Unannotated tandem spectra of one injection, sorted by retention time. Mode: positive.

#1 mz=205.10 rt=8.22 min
{91.0578 : 84% / 128.0631 : 100%}

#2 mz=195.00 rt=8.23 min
{67.0554 : 17% / 91.0565 : 78% / 136.0500 : 24% / 149.1373 : 100%}

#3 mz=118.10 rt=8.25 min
{51.9391 : 3% / 55.9344 : 37% / 56.9423 : 4% / 57.9348 : 3% / 58.0641 : 71% / 59.0725 : 22% / 59.9294 : 4% / 71.9275 : 43% / 72.9361 : 100% / 76.9284 : 13% / 89.9408 : 20%}

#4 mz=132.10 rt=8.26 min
{55.9341 : 15% / 56.9339 : 3% / 62.9292 : 18% / 71.9292 : 10% / 72.9362 : 38% / 73.9371 : 30% / 89.9388 : 12% / 90.9020 : 100% / 90.9400 : 8% / 103.9532 : 9% / 113.9549 : 4%}

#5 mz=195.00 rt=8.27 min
{81.0325 : 21% / 121.1039 : 13% / 149.0855 : 100% / 149.1010 : 57% / 152.0576 : 29% / 163.0749 : 30% / 167.0673 : 45%}

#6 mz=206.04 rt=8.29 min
{206.0856 : 50% / 206.0987 : 100%}

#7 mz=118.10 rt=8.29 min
{55.9339 : 36% / 58.0643 : 51% / 59.0719 : 13% / 59.9276 : 7% / 71.9292 : 32% / 72.9361 : 100% / 76.9305 : 13% / 84.9407 : 3% / 89.9381 : 28%}

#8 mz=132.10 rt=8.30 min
{55.9327 : 17% / 56.9357 : 2% / 62.9282 : 11% / 71.9277 : 7% / 71.9374 : 4% / 72.9362 : 19% / 73.9375 : 14% / 86.0960 : 5% / 89.9439 : 4% / 90.9025 : 100% / 90.9394 : 5% / 103.9554 : 7% / 113.9540 : 6%}

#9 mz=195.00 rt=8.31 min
{69.0682 : 34% / 104.9465 : 63% / 107.0486 : 85% / 121.0667 : 68% / 149.0253 : 100%}

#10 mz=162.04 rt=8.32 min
{58.9432 : 5% / 70.0656 : 9% / 73.0278 : 100% / 82.0114 : 6% / 98.9618 : 9% / 99.9679 : 7% / 116.0697 : 75% / 120.9767 : 6% / 126.9681 : 4% / 144.0650 : 11%}

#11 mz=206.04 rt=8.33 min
{206.1039 : 100% / 206.1142 : 100%}

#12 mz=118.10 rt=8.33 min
{55.9336 : 34% / 56.9437 : 3% / 58.0651 : 47% / 59.0738 : 13% / 59.9299 : 10% / 71.9284 : 31% / 72.9368 : 100% / 76.9316 : 8% / 89.9400 : 14% / 91.0592 : 3%}

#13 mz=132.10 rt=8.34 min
{55.9328 : 20% / 56.9357 : 7% / 62.9295 : 15% / 71.9270 : 19% / 72.9361 : 42% / 73.9377 : 8% / 89.9410 : 16% / 90.9034 : 100% / 90.9421 : 7% / 103.9454 : 4% / 103.9552 : 23% / 113.9563 : 15% / 114.9726 : 6% / 117.0547 : 4%}

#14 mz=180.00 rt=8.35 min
{180.1102 : 100%}

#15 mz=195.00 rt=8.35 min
{91.0565 : 49% / 93.0697 : 37% / 95.0575 : 100% / 107.0479 : 80% / 121.0641 : 56% / 136.0468 : 90%}

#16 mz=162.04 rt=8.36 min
{70.0664 : 17% / 73.0279 : 100% / 82.0115 : 6% / 102.9432 : 7% / 116.0705 : 35% / 126.9730 : 7%}

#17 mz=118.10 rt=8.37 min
{55.9345 : 32% / 56.9390 : 2% / 58.0646 : 59% / 59.0747 : 14% / 59.9306 : 3% / 71.9287 : 31% / 72.9376 : 100% / 76.9283 : 8% / 76.9328 : 7% / 89.9384 : 27%}

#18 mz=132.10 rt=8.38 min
{55.9338 : 15% / 56.9353 : 9% / 62.9289 : 20% / 71.9251 : 12% / 72.9286 : 7% / 72.9358 : 27% / 73.9351 : 9% / 89.9393 : 14% / 90.9031 : 100% / 90.9411 : 7% / 103.9579 : 16% / 113.9597 : 4%}

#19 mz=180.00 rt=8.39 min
{66.9850 : 100%}

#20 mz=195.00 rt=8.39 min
{69.0683 : 100% / 77.0369 : 63% / 91.0553 : 46% / 121.0611 : 79% / 163.0761 : 92%}

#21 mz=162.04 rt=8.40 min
{55.9331 : 5% / 57.9359 : 12% / 70.0621 : 8% / 73.0276 : 100% / 98.9615 : 5% / 116.0679 : 43% / 144.0661 : 6%}

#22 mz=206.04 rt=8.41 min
{206.0987 : 100%}

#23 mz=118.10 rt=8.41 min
{55.9340 : 34% / 58.0652 : 72% / 59.0724 : 17% / 59.9281 : 6% / 61.9288 : 4% / 71.9292 : 26% / 72.9366 : 100% / 76.9235 : 2% / 76.9332 : 11% / 89.9398 : 28%}

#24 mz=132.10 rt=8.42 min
{55.9330 : 11% / 56.9327 : 2% / 56.9431 : 2% / 62.9287 : 20% / 71.9288 : 11% / 72.9346 : 32% / 73.9379 : 25% / 89.9417 : 7% / 90.9026 : 100% / 90.9399 : 9% / 103.9544 : 4% / 113.9600 : 10%}

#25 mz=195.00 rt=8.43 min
{79.0569 : 100% / 108.0528 : 78% / 135.0756 : 22% / 153.0927 : 70%}

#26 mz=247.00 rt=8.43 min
{57.0337 : 14% / 115.0731 : 31% / 172.8669 : 100% / 200.8731 : 81% / 229.0713 : 58%}

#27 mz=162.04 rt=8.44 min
{57.9307 : 3% / 58.9401 : 5% / 70.0688 : 15% / 73.0287 : 100% / 99.9682 : 5% / 102.9434 : 5% / 116.0715 : 40%}

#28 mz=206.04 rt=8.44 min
{160.0271 : 100%}

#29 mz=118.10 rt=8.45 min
{55.9343 : 28% / 56.9449 : 3% / 58.0648 : 79% / 59.0719 : 27% / 59.9291 : 7% / 71.9297 : 39% / 72.9378 : 100% / 89.9394 : 31%}

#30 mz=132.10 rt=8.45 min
{55.9347 : 11% / 56.9345 : 3% / 62.9281 : 13% / 71.9294 : 10% / 72.9344 : 31% / 73.9403 : 17% / 89.9393 : 13% / 90.9030 : 100% / 90.9294 : 7% / 103.9572 : 16%}

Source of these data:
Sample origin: Mus musculus
Mass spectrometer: ABI Sciex 5600 TripleTOF
Treatment: PCB126
Genotype: wild type
Material: serum
Sample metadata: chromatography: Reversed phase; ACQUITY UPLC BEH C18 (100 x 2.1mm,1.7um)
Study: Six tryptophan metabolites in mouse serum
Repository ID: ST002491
